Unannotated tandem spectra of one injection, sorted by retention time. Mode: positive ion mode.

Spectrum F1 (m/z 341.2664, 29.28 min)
95.094; 32
97.112; 38
109.128; 28
117.106; 21
228.221; 27
229.220; 22
249.306; 24
267.259; 72
285.306; 100
323.391; 81

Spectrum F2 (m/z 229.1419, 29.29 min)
95.108; 8
122.013; 7
123.159; 11
145.122; 23
159.122; 8
173.166; 15
187.221; 39
194.243; 100
211.271; 45
212.189; 78

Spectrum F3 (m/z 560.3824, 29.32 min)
140.143; 23
227.200; 8
309.277; 9
336.284; 5
347.138; 25
403.201; 100
421.399; 11
448.409; 12
459.263; 33
515.326; 4

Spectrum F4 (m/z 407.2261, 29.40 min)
123.131; 3
137.094; 4
165.111; 4
182.967; 23
277.009; 14
295.066; 100
351.380; 5
371.407; 5
388.668; 5
389.420; 39

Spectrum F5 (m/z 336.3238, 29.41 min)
83.056; 5
192.235; 7
209.961; 5
212.183; 7
234.189; 5
252.230; 5
301.301; 43
306.208; 11
318.350; 31
319.332; 100

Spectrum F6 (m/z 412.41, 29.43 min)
261.211; 3
301.303; 3
355.303; 5
356.323; 20
357.428; 5
367.396; 6
377.403; 6
385.405; 4
394.397; 34
395.347; 100

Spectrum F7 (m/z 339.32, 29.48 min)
95.051; 5
97.087; 5
177.148; 3
225.259; 4
247.245; 3
283.159; 9
303.319; 24
321.300; 53
322.298; 7
339.319; 100

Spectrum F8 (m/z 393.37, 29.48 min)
95.085; 40
97.100; 31
109.100; 100
111.116; 29
123.116; 65
137.132; 36
151.147; 56
335.329; 37
351.360; 29
376.258; 35

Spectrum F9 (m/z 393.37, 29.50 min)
109.070; 11
123.058; 8
151.176; 18
191.186; 6
233.193; 8
281.252; 16
337.270; 7
357.395; 12
375.391; 100
376.294; 57

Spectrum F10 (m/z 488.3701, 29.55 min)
135.080; 15
149.095; 17
191.142; 14
195.137; 12
205.158; 48
209.153; 19
215.142; 11
233.152; 100
251.163; 90
345.204; 14

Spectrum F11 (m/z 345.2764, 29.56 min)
135.080; 2
149.059; 4
173.095; 23
177.090; 5
187.111; 3
201.126; 97
219.137; 7
243.173; 4
289.097; 9
345.277; 100

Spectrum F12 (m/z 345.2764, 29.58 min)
173.070; 5
191.127; 3
201.131; 100
217.159; 4
219.095; 10
233.278; 5
243.188; 10
251.117; 6
289.119; 8
327.287; 15

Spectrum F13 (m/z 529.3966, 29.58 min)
211.051; 9
267.113; 20
361.155; 10
417.217; 100
473.279; 97

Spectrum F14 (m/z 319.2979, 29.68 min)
95.075; 14
97.113; 18
125.094; 17
135.135; 20
137.184; 14
175.203; 62
207.233; 21
245.259; 14
263.206; 43
301.268; 100

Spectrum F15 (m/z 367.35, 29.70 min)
109.067; 7
123.076; 12
137.172; 7
151.174; 9
165.108; 7
311.339; 6
331.360; 16
349.327; 100
350.409; 6
367.351; 27

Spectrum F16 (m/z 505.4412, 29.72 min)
281.169; 28
351.330; 5
393.321; 100
394.317; 2
487.420; 22
488.362; 9
497.020; 8

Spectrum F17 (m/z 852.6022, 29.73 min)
111.043; 2
171.137; 15
199.168; 96
227.199; 100
255.230; 17

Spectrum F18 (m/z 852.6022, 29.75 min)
199.144; 65
227.147; 100
255.241; 21
331.273; 3
359.322; 2
459.298; 3
487.403; 4
503.379; 2
531.381; 2
835.470; 52

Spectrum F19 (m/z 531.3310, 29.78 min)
109.101; 4
123.117; 5
213.031; 6
307.109; 7
318.980; 3
363.139; 30
418.221; 9
419.195; 100
474.277; 4
475.253; 29

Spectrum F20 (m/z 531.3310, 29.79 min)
419.240; 9
473.484; 3
474.470; 7
475.265; 100
495.460; 2
513.391; 17
514.367; 3

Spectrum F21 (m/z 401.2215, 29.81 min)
95.085; 1
175.111; 1
217.120; 1
289.097; 1
311.293; 2
312.298; 1
345.160; 23
365.318; 2
383.329; 5
401.222; 100

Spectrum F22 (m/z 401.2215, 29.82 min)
257.231; 4
275.114; 5
289.118; 6
311.366; 8
345.140; 100
346.186; 10
355.347; 7
365.365; 19
383.256; 98
384.203; 10

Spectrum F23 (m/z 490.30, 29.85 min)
206.162; 6
233.153; 6
234.155; 8
253.171; 6
309.277; 69
321.123; 17
322.126; 13
377.186; 37
378.189; 100
434.251; 24

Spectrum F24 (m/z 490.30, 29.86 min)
273.179; 3
309.318; 12
378.241; 5
430.502; 3
432.676; 3
433.506; 17
434.298; 70
455.326; 3
471.654; 4
473.409; 100

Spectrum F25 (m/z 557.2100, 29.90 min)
183.205; 9
340.079; 6
483.353; 3
497.444; 3
499.372; 3
500.411; 4
501.393; 7
538.478; 9
539.984; 100
549.095; 8

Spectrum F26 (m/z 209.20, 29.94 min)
135.136; 3
139.110; 7
149.053; 81
151.160; 2
153.147; 3
167.103; 56
181.212; 2
182.163; 5
191.133; 100

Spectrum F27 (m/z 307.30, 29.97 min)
123.152; 11
125.156; 9
149.042; 8
167.087; 9
177.158; 8
191.235; 11
205.205; 14
251.139; 20
289.280; 100
307.295; 41

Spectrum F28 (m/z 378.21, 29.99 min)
113.101; 18
115.050; 15
123.080; 15
139.062; 15
248.278; 19
322.186; 43
342.252; 16
343.141; 16
360.280; 100
361.293; 97

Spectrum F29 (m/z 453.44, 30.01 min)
191.245; 11
210.223; 9
233.107; 31
365.375; 9
393.166; 12
397.255; 18
407.490; 9
417.467; 12
435.358; 100
436.444; 32

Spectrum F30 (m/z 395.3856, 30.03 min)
95.085; 42
97.100; 58
109.101; 100
111.116; 62
123.116; 74
125.132; 27
137.132; 48
151.147; 67
165.163; 24
191.179; 27

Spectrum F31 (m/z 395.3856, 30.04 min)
109.082; 83
111.087; 46
123.088; 65
125.100; 45
137.098; 48
151.134; 100
165.142; 58
193.191; 67
359.366; 76
377.353; 100

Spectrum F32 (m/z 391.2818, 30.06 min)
71.076; 15
85.121; 15
113.100; 25
148.988; 100
167.043; 16
233.094; 25
261.106; 16
279.129; 77
289.122; 19
373.328; 27

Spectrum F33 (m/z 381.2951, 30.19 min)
109.075; 6
123.132; 19
137.107; 9
151.196; 9
237.195; 6
279.287; 7
325.374; 19
335.359; 13
345.314; 16
363.305; 100

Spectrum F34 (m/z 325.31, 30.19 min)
95.085; 45
97.100; 62
109.100; 57
111.116; 58
123.116; 62
135.080; 39
137.132; 34
163.148; 33
289.288; 45
307.297; 100

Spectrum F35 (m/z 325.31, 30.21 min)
185.214; 6
199.174; 9
213.175; 9
227.203; 12
241.202; 14
255.225; 10
267.221; 5
269.225; 13
289.332; 12
307.301; 100

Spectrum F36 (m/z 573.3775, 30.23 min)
202.140; 7
203.119; 6
204.150; 5
286.307; 7
461.450; 17
515.481; 16
517.416; 7
554.777; 14
555.443; 100
556.474; 13

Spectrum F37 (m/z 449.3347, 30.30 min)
123.136; 8
165.197; 5
373.381; 5
389.445; 12
391.388; 13
393.348; 12
403.466; 5
413.390; 16
431.429; 100
432.464; 6

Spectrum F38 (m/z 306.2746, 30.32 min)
123.082; 3
123.116; 7
131.057; 3
173.219; 3
186.002; 3
191.982; 3
237.184; 3
250.061; 13
284.116; 3
306.276; 100

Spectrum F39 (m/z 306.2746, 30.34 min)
124.133; 11
124.943; 13
135.032; 8
195.182; 9
223.200; 16
250.264; 17
251.058; 29
270.305; 9
288.347; 100
289.276; 56

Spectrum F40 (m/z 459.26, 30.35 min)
137.045; 4
197.035; 3
291.076; 16
346.164; 3
347.139; 65
402.225; 16
403.197; 100
403.238; 35
459.259; 12

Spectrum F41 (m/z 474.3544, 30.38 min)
419.253; 11
457.546; 14
458.346; 100

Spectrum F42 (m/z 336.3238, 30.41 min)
97.119; 6
206.227; 5
212.199; 5
224.211; 5
226.184; 5
240.247; 7
280.275; 5
301.304; 35
318.348; 22
319.335; 100

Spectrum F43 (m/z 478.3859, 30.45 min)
95.085; 38
102.127; 97
109.100; 59
167.992; 100
168.054; 35
283.260; 74
311.296; 70
358.435; 34
400.477; 34
425.396; 39

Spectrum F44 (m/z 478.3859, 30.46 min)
391.385; 11
422.351; 6
423.333; 6
433.394; 7
442.314; 6
443.321; 10
459.486; 11
460.440; 100
461.383; 89
462.545; 6

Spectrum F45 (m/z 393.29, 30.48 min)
113.085; 33
114.105; 18
149.020; 64
150.010; 53
151.022; 47
280.181; 60
281.184; 85
335.376; 23
375.366; 100
376.274; 50

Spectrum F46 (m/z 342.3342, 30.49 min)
95.085; 20
96.088; 8
97.100; 14
109.101; 11
282.314; 31
286.281; 24
300.324; 62
312.325; 8
314.340; 94
324.324; 100

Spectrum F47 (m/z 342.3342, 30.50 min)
97.113; 5
109.124; 5
268.301; 10
282.328; 8
286.346; 17
298.314; 3
300.355; 23
312.377; 5
314.372; 34
324.344; 100

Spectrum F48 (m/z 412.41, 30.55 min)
171.091; 5
189.046; 5
301.120; 100
355.411; 3
356.244; 11
357.237; 7
367.348; 3
394.306; 20
395.309; 38

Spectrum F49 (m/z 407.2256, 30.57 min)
164.978; 10
182.975; 50
295.077; 100
349.364; 7
351.317; 9
361.283; 5
365.287; 5
371.299; 12
388.683; 12
389.376; 76

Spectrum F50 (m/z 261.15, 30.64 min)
135.106; 95
149.125; 27
173.199; 16
177.198; 32
187.189; 16
191.234; 26
205.221; 38
215.169; 14
243.236; 100
244.291; 15

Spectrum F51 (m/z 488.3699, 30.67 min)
135.080; 16
149.095; 15
191.142; 16
195.137; 14
205.158; 49
209.153; 20
215.142; 12
233.152; 100
251.163; 88
345.204; 12

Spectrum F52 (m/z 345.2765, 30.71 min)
135.080; 3
149.059; 4
173.095; 24
177.090; 6
187.111; 3
201.126; 96
219.137; 6
243.173; 3
289.097; 16
345.277; 100

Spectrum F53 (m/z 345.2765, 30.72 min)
149.024; 4
173.199; 6
201.132; 100
219.103; 12
233.126; 5
243.131; 9
251.253; 7
261.227; 3
289.137; 13
327.256; 20

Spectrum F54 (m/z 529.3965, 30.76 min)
211.051; 9
267.113; 19
361.153; 8
417.217; 99
473.279; 100

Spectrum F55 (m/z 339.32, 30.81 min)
111.138; 6
123.108; 8
125.082; 5
177.218; 4
221.259; 5
265.237; 6
283.258; 17
293.299; 5
303.346; 34
321.342; 100

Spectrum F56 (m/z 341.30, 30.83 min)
81.057; 24
83.110; 14
95.091; 30
109.124; 29
123.118; 15
228.204; 26
249.249; 14
267.252; 53
285.288; 100
323.337; 45

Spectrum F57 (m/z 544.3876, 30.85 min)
390.367; 11
432.453; 14
439.346; 12
457.326; 63
481.413; 19
487.566; 29
488.366; 100
509.389; 25
526.451; 82
527.302; 51

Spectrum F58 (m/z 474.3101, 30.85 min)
109.100; 3
151.147; 2
195.137; 21
250.062; 4
306.124; 32
325.309; 10
362.186; 100
417.217; 2
418.251; 12

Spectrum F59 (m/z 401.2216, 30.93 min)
233.241; 2
289.182; 2
345.208; 100
346.163; 7
355.358; 3
365.370; 14
383.380; 29

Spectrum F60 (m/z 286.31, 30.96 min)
268.327; 100
269.186; 15

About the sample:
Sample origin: Homo sapiens
MS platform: LTQ Orbitrap Velos
Extract: MPLEx chloroform phase (lipids)
Treatment: mock infection
Time: 12 h
Material: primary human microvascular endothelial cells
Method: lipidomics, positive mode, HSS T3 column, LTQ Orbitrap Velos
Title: Primary human microvascular endothelial cells lipidome response to an icMERS (GNPS)
Repository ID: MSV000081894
